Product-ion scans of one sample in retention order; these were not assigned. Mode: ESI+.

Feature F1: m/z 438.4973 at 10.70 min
138.9617 (5), 172.0690 (5), 184.8882 (6), 201.0728 (5), 243.1202 (5), 299.1717 (4), 320.8673 (4), 321.9128 (6), 338.3472 (5), 343.9864 (5), 392.9132 (5), 406.2164 (5), 413.7239 (5), 438.5015 (100)

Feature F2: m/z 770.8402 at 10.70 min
195.0008 (18), 226.9512 (100), 265.9633 (18), 362.9293 (25), 430.9178 (29), 431.9137 (17), 461.2807 (13), 496.8297 (14), 498.8999 (24), 566.8822 (28), 634.8796 (32), 702.8524 (25), 702.9252 (13), 767.5124 (13)

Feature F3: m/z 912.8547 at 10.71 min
158.9591 (10), 226.9474 (28), 227.9715 (11), 265.9643 (20), 273.1859 (10), 304.9726 (10), 362.9227 (12), 421.0102 (13), 430.9117 (11), 494.5657 (100), 494.7601 (10), 495.5663 (65), 496.5742 (19), 605.9117 (10)

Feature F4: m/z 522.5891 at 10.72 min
184.8899 (47), 252.8738 (39), 270.3148 (61), 276.1548 (31), 320.8615 (84), 373.8818 (31), 388.8532 (100), 441.2924 (68), 442.2979 (69), 455.7452 (34), 503.3072 (30), 507.2697 (33), 520.3320 (33), 520.5800 (89)

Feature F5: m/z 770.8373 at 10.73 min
158.9635 (21), 226.9506 (100), 265.9640 (34), 294.9396 (22), 362.9261 (24), 430.9162 (21), 469.9317 (27), 498.8967 (25), 566.8911 (18), 634.8766 (52), 699.8124 (18), 702.8601 (39), 767.5336 (21), 767.5740 (21)

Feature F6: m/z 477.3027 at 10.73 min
242.9187 (63), 256.3032 (86), 265.1667 (64), 270.9662 (64), 284.3342 (75), 309.2071 (62), 434.1884 (58), 437.3417 (68), 439.2960 (58), 441.3025 (100), 457.4037 (66), 460.2815 (63), 474.2075 (58), 475.2893 (72)

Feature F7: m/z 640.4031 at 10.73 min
129.9851 (93), 226.9512 (100), 265.9639 (56), 283.2848 (53), 326.9498 (57), 507.1935 (58), 507.3191 (60), 553.3204 (59), 569.3112 (98), 572.3340 (52), 606.9091 (70), 608.7835 (52), 636.4283 (55), 637.4291 (52)

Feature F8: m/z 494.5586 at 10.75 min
158.9629 (28), 226.9528 (100), 242.2838 (22), 270.3155 (38), 288.9185 (18), 294.9383 (20), 362.9248 (24), 463.2808 (17), 463.3532 (14), 491.3104 (19), 491.8925 (15), 492.3024 (15), 492.5455 (44), 492.7954 (18)

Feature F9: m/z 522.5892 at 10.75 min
141.0131 (23), 184.8944 (32), 259.0867 (22), 270.3142 (100), 303.9282 (24), 308.8927 (23), 320.8616 (35), 322.8678 (29), 349.1746 (22), 388.8518 (28), 455.3011 (27), 456.8426 (23), 503.3020 (38), 520.5773 (34)

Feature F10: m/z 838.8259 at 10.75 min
158.9654 (21), 226.9516 (100), 265.9585 (10), 294.9430 (14), 362.9224 (13), 430.9170 (35), 469.9264 (11), 498.8946 (21), 566.8859 (26), 566.9374 (11), 634.8752 (14), 702.8699 (29), 770.8563 (25), 813.8257 (11)

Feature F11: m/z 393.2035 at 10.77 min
149.0233 (64), 151.0263 (31), 158.9646 (81), 167.0368 (32), 195.1182 (37), 226.9510 (100), 327.1198 (32), 333.1661 (31), 354.9745 (31), 362.1993 (43), 374.4486 (30), 390.2607 (32), 391.2289 (29), 391.3853 (50)

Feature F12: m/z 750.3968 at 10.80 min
693.3444 (2), 709.3786 (100), 710.3823 (41), 711.3789 (45), 712.3793 (15), 713.3809 (3), 750.4020 (3)

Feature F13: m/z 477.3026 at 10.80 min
67.0836 (61), 133.0681 (66), 135.0337 (62), 158.9660 (70), 226.9631 (66), 240.3004 (82), 256.2130 (61), 256.3086 (100), 275.1589 (62), 360.8722 (66), 390.8472 (74), 451.2166 (61), 458.8457 (62), 475.2821 (64)

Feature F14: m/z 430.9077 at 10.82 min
127.1497 (7), 149.0210 (8), 158.9630 (27), 226.9514 (100), 265.9497 (7), 303.1037 (9), 386.9919 (7), 388.7950 (8), 428.2196 (16), 428.2806 (9), 428.9508 (9), 429.1648 (10), 429.2791 (9), 429.3207 (12)

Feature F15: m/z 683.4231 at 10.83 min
217.1453 (8), 226.9512 (9), 282.2753 (8), 362.9330 (9), 447.3217 (7), 509.1461 (7), 519.0059 (8), 539.1896 (7), 649.0938 (6), 666.6369 (7), 680.4331 (8), 681.4038 (10), 681.4504 (9), 683.4307 (100)

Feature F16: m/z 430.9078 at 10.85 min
90.9770 (9), 113.0593 (8), 158.9651 (24), 176.1708 (8), 193.7739 (9), 206.9769 (9), 226.7406 (11), 226.9520 (100), 294.9348 (8), 318.1168 (10), 428.2275 (10), 428.3387 (9), 429.1657 (13), 429.3146 (34)

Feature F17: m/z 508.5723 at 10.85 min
145.0997 (4), 256.2997 (7), 270.3156 (5), 304.9702 (6), 306.8981 (6), 345.1976 (5), 374.8742 (6), 437.2368 (7), 441.2946 (10), 442.3263 (5), 443.3154 (8), 451.7841 (5), 469.1700 (6), 508.5778 (100)

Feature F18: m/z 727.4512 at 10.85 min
158.9563 (10), 252.8719 (14), 362.9223 (14), 456.9556 (10), 524.8173 (14), 528.0795 (9), 592.8102 (12), 683.7749 (10), 685.4308 (33), 685.5039 (13), 686.4323 (12), 687.4344 (10), 725.7617 (9), 727.4549 (100)

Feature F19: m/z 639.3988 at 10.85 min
129.9892 (13), 137.1002 (11), 226.9473 (18), 296.9483 (11), 303.0764 (11), 424.1844 (11), 430.9103 (15), 431.9206 (11), 471.2070 (11), 498.8967 (13), 569.3135 (12), 570.3224 (17), 637.3925 (16), 639.4062 (100)

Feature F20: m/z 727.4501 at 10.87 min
147.9984 (12), 148.9806 (10), 158.9608 (16), 165.0155 (10), 226.9531 (32), 273.1794 (11), 301.2857 (11), 592.8132 (14), 621.3696 (10), 657.3610 (13), 685.4376 (13), 702.8409 (11), 725.4092 (23), 727.4604 (100)

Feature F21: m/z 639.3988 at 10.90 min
95.0463 (8), 129.9806 (8), 142.0619 (8), 185.1267 (8), 226.9492 (15), 228.9645 (10), 243.1158 (8), 270.9900 (7), 283.3250 (9), 569.3137 (13), 569.4999 (9), 636.6867 (8), 637.3784 (8), 639.4083 (100)

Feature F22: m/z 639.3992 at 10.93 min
122.0972 (13), 226.9483 (6), 256.2416 (7), 284.8180 (7), 288.1530 (6), 436.9719 (7), 437.8835 (11), 459.2151 (8), 569.3145 (8), 591.3210 (6), 636.9061 (7), 637.2947 (10), 637.3568 (10), 639.4080 (100)

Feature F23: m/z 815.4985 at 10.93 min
158.9629 (20), 175.1243 (23), 226.9534 (100), 262.9031 (22), 269.9666 (21), 292.2283 (24), 331.1706 (21), 430.9089 (30), 447.8896 (22), 448.1466 (20), 461.0268 (23), 495.6026 (20), 734.9871 (20), 811.5472 (23)

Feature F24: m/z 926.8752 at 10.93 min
158.9647 (13), 226.9514 (47), 243.9501 (8), 317.0008 (9), 430.9048 (7), 494.5636 (100), 495.5679 (51), 496.2231 (7), 496.5629 (23), 498.9036 (8), 508.5744 (17), 509.5798 (9), 510.5861 (9), 860.5294 (8)

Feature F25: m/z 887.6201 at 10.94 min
158.9638 (17), 269.9591 (11), 345.8723 (10), 438.5089 (10), 439.5051 (10), 441.2982 (12), 454.5069 (10), 455.2661 (12), 455.3138 (100), 456.3161 (30), 566.8911 (10), 651.8555 (10), 843.1724 (10), 883.1185 (14)

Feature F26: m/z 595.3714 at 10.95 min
155.0711 (39), 158.9556 (39), 184.8952 (67), 199.0937 (38), 226.9514 (64), 257.7870 (41), 294.9316 (39), 333.9356 (37), 362.9321 (83), 388.8431 (46), 391.1990 (41), 458.9797 (45), 525.2826 (100), 593.3759 (50)

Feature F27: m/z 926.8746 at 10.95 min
226.9527 (17), 228.9492 (5), 260.7417 (6), 494.5651 (100), 494.6850 (6), 495.5680 (55), 496.5747 (7), 508.5832 (17), 509.5822 (8), 510.5719 (6), 514.8642 (6), 794.8021 (6), 796.7817 (7), 827.3184 (5)

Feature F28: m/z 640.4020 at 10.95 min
122.0961 (100), 158.9666 (33), 218.0833 (33), 226.9494 (51), 230.1010 (32), 255.2389 (36), 273.0971 (34), 294.9491 (33), 336.9319 (49), 377.1945 (29), 440.9491 (29), 503.0510 (32), 505.1647 (29), 622.3922 (30)

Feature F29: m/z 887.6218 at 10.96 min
95.0870 (10), 133.9817 (11), 226.9533 (56), 251.9913 (9), 329.1629 (12), 374.0046 (10), 401.9556 (11), 430.9113 (11), 454.2716 (10), 454.4965 (15), 455.3095 (100), 456.3156 (52), 494.5724 (28), 611.2900 (12)

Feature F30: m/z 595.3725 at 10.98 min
184.8910 (6), 200.1005 (7), 288.0378 (8), 357.1066 (7), 362.9268 (10), 417.1765 (7), 456.3231 (9), 456.8399 (11), 471.2731 (8), 525.2854 (23), 526.2885 (10), 547.2704 (11), 553.9197 (7), 595.3789 (100)

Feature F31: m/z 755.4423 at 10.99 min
129.9873 (6), 219.9272 (6), 226.9575 (7), 362.9207 (9), 447.8993 (8), 656.3126 (7), 694.3484 (8), 695.3483 (15), 710.3847 (48), 711.3793 (100), 712.3804 (52), 713.3865 (19), 752.4163 (7), 755.4499 (19)

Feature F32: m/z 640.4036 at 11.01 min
136.1167 (12), 158.9616 (27), 226.9507 (14), 230.1195 (14), 362.9214 (13), 366.9070 (13), 419.2160 (13), 485.2975 (12), 500.8535 (17), 569.3181 (22), 570.3185 (21), 637.3565 (17), 637.3904 (13), 640.4120 (100)

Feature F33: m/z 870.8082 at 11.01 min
158.9622 (36), 226.9550 (63), 430.9127 (33), 438.5040 (100), 439.5052 (23), 441.2988 (70), 455.3113 (81), 456.3149 (20), 481.5560 (13), 494.5441 (13), 498.9000 (15), 499.8874 (12), 566.8911 (25), 702.8615 (13)

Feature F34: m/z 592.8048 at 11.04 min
93.9319 (37), 147.0823 (36), 165.0131 (33), 173.0766 (78), 252.8773 (78), 420.8841 (34), 455.3124 (100), 513.2718 (36), 525.2856 (41), 526.2944 (48), 549.3641 (37), 562.3929 (38), 589.2654 (36), 590.5222 (44)

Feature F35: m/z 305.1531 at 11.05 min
129.9828 (3), 169.1239 (4), 188.9838 (3), 212.2274 (4), 247.9137 (4), 260.8942 (4), 285.1067 (4), 302.1227 (4), 303.1033 (8), 303.1377 (3), 305.1562 (100)

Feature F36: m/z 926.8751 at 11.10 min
160.8488 (10), 226.9490 (13), 243.9416 (9), 294.9328 (15), 430.9109 (15), 456.8365 (11), 494.5622 (100), 495.5649 (50), 496.5658 (15), 508.5818 (22), 524.9193 (9), 566.9030 (15), 651.8602 (10), 728.7898 (9)

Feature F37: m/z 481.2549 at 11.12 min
133.0868 (14), 242.2765 (14), 256.2646 (24), 270.3180 (15), 293.1783 (17), 398.4314 (14), 441.1240 (15), 441.3020 (100), 442.3017 (31), 464.0371 (16), 474.2971 (27), 478.2829 (15), 478.5209 (18), 479.2892 (16)

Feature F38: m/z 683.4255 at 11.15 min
149.0270 (4), 164.1042 (4), 199.0883 (4), 226.9514 (6), 282.2689 (6), 310.2369 (4), 469.3353 (4), 605.9142 (4), 613.3342 (8), 617.3604 (4), 639.3994 (4), 680.8969 (5), 681.4197 (4), 683.4349 (100)

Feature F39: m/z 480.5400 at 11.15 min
102.0895 (6), 141.1288 (6), 149.0221 (14), 226.2531 (6), 226.9449 (10), 229.2373 (6), 256.2589 (7), 257.2693 (9), 281.0549 (6), 437.3668 (6), 441.2961 (29), 474.3087 (6), 477.4938 (7), 480.5470 (100)

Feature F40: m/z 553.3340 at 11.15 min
126.0713 (6), 152.0574 (5), 184.8885 (5), 308.9062 (4), 375.1876 (5), 441.0206 (5), 441.2082 (15), 497.2776 (100), 498.2850 (45), 499.2896 (9), 550.6341 (12), 551.2313 (7), 551.3566 (42), 551.6360 (7)

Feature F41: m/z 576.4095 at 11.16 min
226.9498 (14), 306.9028 (15), 307.1107 (17), 363.1709 (40), 419.2339 (17), 442.2849 (15), 475.2975 (68), 476.3029 (44), 520.3551 (100), 521.3550 (77), 573.3322 (26), 573.5347 (17), 573.8496 (23), 576.4082 (21)

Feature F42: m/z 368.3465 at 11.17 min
75.9308 (5), 233.1638 (4), 252.8778 (5), 269.8184 (4), 282.3153 (100), 283.3192 (14), 284.3235 (6), 308.3311 (13), 309.3324 (5), 312.3322 (6), 316.3880 (4), 324.3298 (6), 326.3418 (62), 327.3428 (17)

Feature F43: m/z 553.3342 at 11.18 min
155.0664 (8), 226.9519 (10), 254.2811 (10), 441.2166 (7), 441.2440 (13), 464.5188 (10), 482.2671 (8), 497.2805 (86), 498.2791 (36), 509.5319 (8), 550.3621 (8), 550.6273 (24), 551.3577 (100), 551.6294 (12)

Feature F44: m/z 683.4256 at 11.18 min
105.0732 (5), 158.9644 (6), 164.1451 (5), 212.9907 (5), 226.9553 (21), 246.0683 (5), 282.2759 (5), 425.1826 (5), 551.2534 (5), 581.4362 (5), 613.3456 (11), 649.6365 (5), 681.3874 (6), 683.4337 (100)

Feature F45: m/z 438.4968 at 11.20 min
135.0042 (1), 167.0312 (1), 184.9830 (1), 214.2493 (1), 265.9666 (1), 320.8582 (1), 321.8561 (1), 333.3940 (1), 343.1786 (1), 367.1429 (1), 408.0197 (1), 435.3501 (1), 436.2212 (1), 438.5031 (100)

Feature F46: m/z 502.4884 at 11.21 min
45.0094 (35), 184.8885 (60), 185.8867 (41), 226.9590 (56), 227.0049 (37), 230.9576 (44), 274.1705 (42), 311.2892 (36), 320.8639 (38), 384.8557 (36), 437.2325 (100), 438.2209 (45), 499.2906 (37), 500.5168 (66)

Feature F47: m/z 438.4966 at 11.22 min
152.1108 (1), 173.0724 (1), 232.1366 (1), 243.2778 (1), 244.9975 (1), 301.1662 (1), 305.3472 (1), 315.1628 (1), 348.0096 (1), 371.1682 (1), 399.1104 (1), 436.2315 (1), 436.3458 (1), 438.5025 (100)

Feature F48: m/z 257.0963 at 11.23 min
181.8772 (71), 189.0843 (100), 198.1254 (85), 207.9771 (90), 214.8440 (88), 216.1441 (87), 255.1185 (75), 255.1920 (94)

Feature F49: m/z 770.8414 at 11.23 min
158.9603 (11), 201.1174 (9), 226.9507 (100), 265.9616 (12), 294.9357 (13), 362.9273 (28), 430.9153 (16), 498.9056 (19), 566.8810 (27), 634.8834 (15), 702.8589 (18), 706.6287 (9), 768.6522 (9), 768.7342 (15)

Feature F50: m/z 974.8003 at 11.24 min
158.9628 (16), 175.0391 (10), 226.9507 (50), 362.9222 (35), 494.5645 (100), 495.5677 (36), 566.8935 (16), 702.8531 (19), 703.8591 (10), 791.8957 (9), 838.8358 (11), 839.8367 (9), 903.5944 (10), 906.8068 (11)

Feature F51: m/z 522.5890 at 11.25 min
123.1051 (1), 184.8845 (1), 218.9241 (1), 252.8789 (2), 270.3155 (1), 284.3007 (1), 320.8632 (2), 388.8457 (2), 455.3134 (2), 480.5094 (9), 481.5193 (2), 520.4036 (1), 520.5820 (5), 522.5956 (100)

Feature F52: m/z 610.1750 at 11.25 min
221.0846 (43), 266.9979 (54), 268.0013 (19), 269.0016 (22), 281.0518 (40), 283.0491 (18), 285.0062 (26), 299.0624 (20), 355.0679 (98), 356.0693 (42), 357.0713 (18), 400.9846 (22), 608.6666 (17), 610.1817 (100)

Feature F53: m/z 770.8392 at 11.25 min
139.1163 (23), 158.9630 (43), 226.9521 (100), 294.9415 (15), 362.9276 (54), 363.9285 (15), 430.9090 (55), 478.1011 (16), 498.8984 (52), 566.8858 (31), 634.8670 (17), 766.5240 (23), 768.7482 (15), 770.8436 (17)

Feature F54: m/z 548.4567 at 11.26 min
121.0622 (23), 129.9846 (23), 242.9365 (23), 243.9395 (24), 256.2803 (25), 430.9044 (25), 481.2623 (78), 482.2592 (33), 503.2427 (29), 512.3280 (29), 545.3307 (27), 545.5436 (100), 546.5701 (41), 548.4589 (84)

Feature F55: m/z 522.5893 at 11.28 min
184.8874 (5), 189.0818 (2), 252.8743 (3), 270.2754 (2), 270.3161 (3), 271.2889 (2), 298.3036 (3), 320.8741 (3), 388.8837 (2), 455.3153 (3), 480.5105 (15), 481.5167 (6), 520.5756 (5), 522.5938 (100)

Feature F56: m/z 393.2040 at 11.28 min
149.0336 (5), 158.9674 (10), 226.9574 (5), 253.7633 (5), 285.1597 (5), 364.7132 (4), 388.0045 (5), 391.1000 (4), 391.1472 (4), 391.2029 (6), 391.3243 (5), 393.2084 (100)

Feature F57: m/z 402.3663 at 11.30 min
129.9882 (9), 132.0782 (5), 133.0845 (5), 136.0883 (4), 150.0927 (20), 158.9625 (4), 231.1010 (5), 265.9610 (13), 299.1540 (5), 399.3073 (5), 399.7115 (5), 400.2238 (5), 400.3723 (5), 402.3721 (100)

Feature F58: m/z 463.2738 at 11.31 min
107.9692 (21), 127.1503 (34), 158.9628 (32), 226.9512 (100), 227.9500 (19), 275.1647 (37), 284.1992 (23), 326.8770 (43), 327.8672 (33), 348.7901 (20), 393.2037 (42), 460.8013 (23), 461.2482 (30), 461.2914 (48)

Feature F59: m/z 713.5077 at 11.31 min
107.0755 (20), 158.9629 (29), 197.0709 (17), 226.9525 (29), 242.2795 (17), 301.2126 (16), 371.2196 (19), 419.1086 (17), 460.0668 (18), 695.9761 (19), 696.2334 (17), 710.3257 (17), 710.7661 (30), 711.4225 (100)

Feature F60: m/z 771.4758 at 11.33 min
158.9648 (24), 226.9515 (45), 362.9235 (38), 430.9128 (28), 469.9183 (16), 498.9062 (16), 499.8998 (11), 529.0090 (10), 566.8915 (10), 634.8618 (12), 768.7347 (18), 769.4373 (21), 769.7486 (12), 771.4865 (100)

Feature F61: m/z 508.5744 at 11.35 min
156.0737 (3), 171.0624 (3), 270.3211 (3), 307.9964 (3), 415.7781 (3), 437.2312 (5), 441.3029 (6), 461.4251 (3), 469.3374 (4), 505.0875 (3), 505.8706 (3), 506.3881 (3), 506.5598 (6), 508.5801 (100)

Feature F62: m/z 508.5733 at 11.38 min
228.2338 (47), 256.2654 (55), 256.2984 (59), 331.1728 (50), 375.9423 (44), 387.4320 (49), 438.2345 (75), 439.2278 (52), 441.2893 (55), 469.3251 (100), 470.3349 (46), 480.5020 (53), 506.5130 (67), 506.5600 (62)

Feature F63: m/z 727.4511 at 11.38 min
165.1480 (6), 252.8729 (8), 265.9620 (5), 307.2702 (6), 395.2513 (5), 430.9113 (7), 447.2266 (6), 456.8618 (5), 657.3508 (6), 685.4297 (11), 686.4384 (6), 687.4448 (6), 725.4527 (10), 727.4587 (100)

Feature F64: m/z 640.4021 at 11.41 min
122.0961 (26), 158.9639 (11), 226.9511 (16), 242.2487 (8), 265.9667 (9), 336.9311 (8), 507.1284 (10), 507.3853 (8), 507.9324 (9), 554.8231 (8), 570.3235 (15), 637.3942 (16), 638.6700 (9), 640.4109 (100)

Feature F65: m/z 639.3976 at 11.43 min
158.9672 (7), 209.0405 (7), 226.9453 (10), 265.9559 (7), 301.1597 (6), 315.1451 (6), 362.9215 (7), 391.2293 (6), 401.9424 (6), 469.2276 (7), 569.3052 (14), 608.8450 (6), 619.8406 (6), 639.4056 (100)

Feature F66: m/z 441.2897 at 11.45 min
173.0958 (6), 226.9469 (7), 284.8027 (8), 368.1906 (8), 381.2585 (7), 387.9642 (7), 406.2198 (9), 438.2442 (25), 438.5020 (98), 439.2347 (11), 439.3369 (12), 439.4229 (8), 439.5031 (71), 441.2952 (100)

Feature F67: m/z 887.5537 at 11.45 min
226.9549 (19), 243.9453 (21), 430.9080 (16), 494.5631 (21), 515.2430 (18), 531.2390 (16), 548.2400 (15), 560.2261 (24), 591.2567 (80), 592.2616 (62), 608.2590 (18), 609.2574 (39), 611.2720 (26), 887.5587 (100)

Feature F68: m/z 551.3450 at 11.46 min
282.3126 (12), 377.7496 (8), 413.2688 (8), 417.2434 (8), 425.1759 (8), 481.2577 (23), 482.2675 (12), 503.2437 (9), 514.3110 (8), 520.3271 (8), 548.2960 (8), 549.2518 (12), 549.3015 (9), 551.3516 (100)

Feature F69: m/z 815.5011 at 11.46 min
113.0675 (11), 123.0077 (9), 158.9615 (16), 197.1039 (12), 226.9477 (12), 268.9642 (8), 308.0096 (9), 359.8594 (9), 362.9215 (11), 430.8994 (13), 566.8921 (9), 813.4885 (8), 813.6382 (9), 815.5078 (100)

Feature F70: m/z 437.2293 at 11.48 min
214.2547 (6), 232.1028 (6), 267.1620 (5), 271.3127 (5), 286.3026 (6), 301.1288 (5), 324.3189 (5), 354.3793 (5), 367.2020 (5), 402.2609 (8), 407.1577 (6), 434.1966 (7), 435.2155 (13), 437.2324 (100)

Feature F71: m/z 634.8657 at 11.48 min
90.9748 (29), 158.9623 (69), 226.9494 (99), 229.1529 (23), 362.9245 (100), 363.9298 (26), 430.9083 (91), 430.9533 (18), 469.2247 (18), 498.9073 (28), 566.8923 (19), 569.3097 (47), 602.5789 (18), 620.6623 (32)

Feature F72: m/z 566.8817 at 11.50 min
159.0033 (14), 227.0061 (100), 266.0272 (11), 295.0149 (18), 363.0138 (72), 364.0210 (10), 431.0194 (58), 453.3422 (6), 499.0194 (7), 522.6818 (22), 523.6895 (19), 564.4954 (6), 564.7482 (9), 565.3405 (6)

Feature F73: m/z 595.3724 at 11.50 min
159.0012 (46), 196.1168 (47), 227.0068 (80), 295.0126 (68), 295.3553 (33), 320.9388 (32), 335.2688 (35), 388.9551 (41), 492.6960 (35), 525.4094 (100), 526.4110 (52), 579.7000 (32), 592.7859 (45), 593.5993 (51)

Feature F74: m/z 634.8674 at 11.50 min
94.0896 (16), 159.0032 (21), 187.0829 (18), 227.0058 (100), 228.0084 (31), 266.0371 (18), 297.2295 (19), 363.0115 (91), 397.3369 (17), 431.0165 (66), 433.0252 (17), 446.8221 (16), 578.4882 (16), 604.5563 (20)

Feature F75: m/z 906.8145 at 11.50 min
227.0052 (100), 363.0126 (22), 431.0233 (26), 494.6842 (15), 499.0189 (25), 537.3541 (29), 555.3740 (14), 587.3923 (15), 635.0259 (17), 661.4733 (19), 703.0396 (20), 839.6884 (14), 903.7821 (54), 904.7932 (20)

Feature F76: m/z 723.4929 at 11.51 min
227.0071 (45), 245.1601 (28), 258.9147 (27), 469.3822 (43), 495.4105 (46), 657.5388 (100), 685.5973 (82), 686.6010 (32), 692.2380 (27), 719.6099 (28), 719.7175 (42), 721.6457 (32), 721.6926 (31), 721.7379 (58)

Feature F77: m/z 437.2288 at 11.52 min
168.1471 (41), 173.1316 (37), 184.9379 (38), 227.0161 (44), 227.0401 (38), 239.2081 (37), 268.0436 (38), 320.9424 (54), 369.3156 (40), 372.2624 (85), 402.3705 (38), 434.3754 (100), 434.8806 (40), 435.3289 (93)

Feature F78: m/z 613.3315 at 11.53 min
168.1445 (64), 227.0067 (80), 298.7571 (64), 312.0023 (67), 355.1568 (100), 401.0699 (60), 447.3174 (65), 475.3044 (59), 596.7390 (62), 610.8005 (67), 611.4774 (68), 611.5125 (76), 611.5810 (69), 611.6599 (67)

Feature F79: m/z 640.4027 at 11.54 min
122.1287 (60), 130.0172 (60), 191.1216 (63), 213.2059 (58), 227.0101 (65), 231.1950 (63), 266.0284 (100), 283.3324 (68), 393.4211 (67), 476.9114 (67), 505.2048 (60), 547.8518 (61), 569.4462 (87), 637.5977 (77)

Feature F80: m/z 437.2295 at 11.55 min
184.9312 (100), 255.2133 (58), 275.1908 (51), 283.2899 (65), 320.2293 (53), 320.9404 (87), 321.9413 (58), 357.2612 (53), 364.2555 (54), 371.2488 (53), 389.9411 (64), 402.8483 (66), 406.3276 (51), 435.3275 (65)

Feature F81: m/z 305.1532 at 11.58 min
136.8799 (73), 181.8445 (71), 303.2472 (65), 303.2877 (100)

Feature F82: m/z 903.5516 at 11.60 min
159.0389 (41), 209.1391 (15), 227.0623 (100), 346.9092 (14), 431.1218 (35), 499.1443 (14), 533.6382 (13), 560.5170 (13), 567.1721 (19), 575.5355 (14), 591.5530 (14), 631.5570 (17), 635.1813 (16), 771.2298 (23)

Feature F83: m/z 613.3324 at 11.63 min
122.1530 (100), 227.0626 (78), 267.1234 (48), 312.0780 (52), 325.2201 (55), 431.1367 (51), 525.5469 (45), 573.6350 (44), 609.9732 (73), 610.6899 (45), 610.9459 (73), 611.6154 (69), 611.6546 (75), 611.6931 (61)

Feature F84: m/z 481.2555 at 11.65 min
111.0116 (24), 159.0417 (36), 275.3008 (23), 327.3539 (26), 340.3425 (36), 342.6565 (26), 370.1699 (23), 431.1323 (25), 441.5110 (100), 442.5141 (43), 443.5278 (38), 474.5335 (31), 478.7312 (45), 479.0256 (40)

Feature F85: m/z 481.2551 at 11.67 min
112.1432 (25), 136.1546 (25), 159.0069 (21), 181.8151 (23), 209.1012 (21), 227.0083 (21), 441.4066 (100), 442.3943 (41), 478.8252 (24), 478.9123 (22), 479.3792 (42), 479.4129 (53), 479.4631 (25), 479.6601 (28)

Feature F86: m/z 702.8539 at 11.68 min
159.0036 (48), 227.0067 (100), 229.0094 (12), 237.1311 (11), 252.9421 (21), 266.0223 (13), 295.0153 (10), 363.0160 (30), 431.0209 (70), 432.0211 (26), 499.0229 (27), 567.0327 (17), 635.0253 (16), 700.6093 (11)

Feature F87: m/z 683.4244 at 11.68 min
52.9393 (74), 185.9367 (66), 216.9711 (64), 227.0067 (100), 304.3528 (58), 336.2442 (57), 419.3429 (66), 431.0322 (61), 476.0894 (58), 560.5072 (69), 588.5402 (64), 650.0846 (69), 651.5420 (62), 681.5726 (82)

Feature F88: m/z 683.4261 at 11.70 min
111.0393 (5), 175.9468 (5), 186.1806 (5), 214.0841 (5), 226.9468 (10), 265.9591 (7), 292.9565 (6), 357.2421 (5), 447.9018 (5), 483.3654 (5), 494.5614 (7), 668.3935 (5), 679.4512 (7), 683.4344 (100)

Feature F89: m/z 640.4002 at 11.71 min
122.0962 (26), 125.0698 (22), 226.9491 (37), 244.2202 (19), 283.2747 (16), 296.3284 (14), 300.9786 (16), 513.2626 (22), 519.9078 (15), 569.3150 (33), 571.3679 (16), 638.4111 (15), 638.6700 (27), 640.4090 (100)

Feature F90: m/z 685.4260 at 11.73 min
158.9620 (6), 170.0952 (3), 213.1205 (3), 226.9497 (4), 231.2278 (3), 265.9505 (5), 381.0804 (3), 498.9021 (3), 619.3948 (5), 626.7325 (3), 682.7164 (5), 683.4319 (30), 683.5192 (5), 685.4326 (100)

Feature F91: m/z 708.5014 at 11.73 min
158.9654 (13), 226.9488 (13), 383.1433 (12), 439.2038 (21), 440.2040 (17), 495.2618 (100), 496.2661 (22), 551.3287 (67), 552.3342 (11), 607.3816 (16), 663.4507 (47), 664.4495 (30), 705.8147 (11), 708.5064 (59)

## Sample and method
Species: Cyanobacteria
MS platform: maXis
Study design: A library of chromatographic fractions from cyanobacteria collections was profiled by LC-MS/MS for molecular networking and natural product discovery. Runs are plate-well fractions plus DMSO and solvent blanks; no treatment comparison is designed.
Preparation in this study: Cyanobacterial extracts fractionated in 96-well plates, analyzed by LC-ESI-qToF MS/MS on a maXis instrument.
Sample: method: LC-ESI-qToF MS/MS, maXis
Project: Cyanobacteria
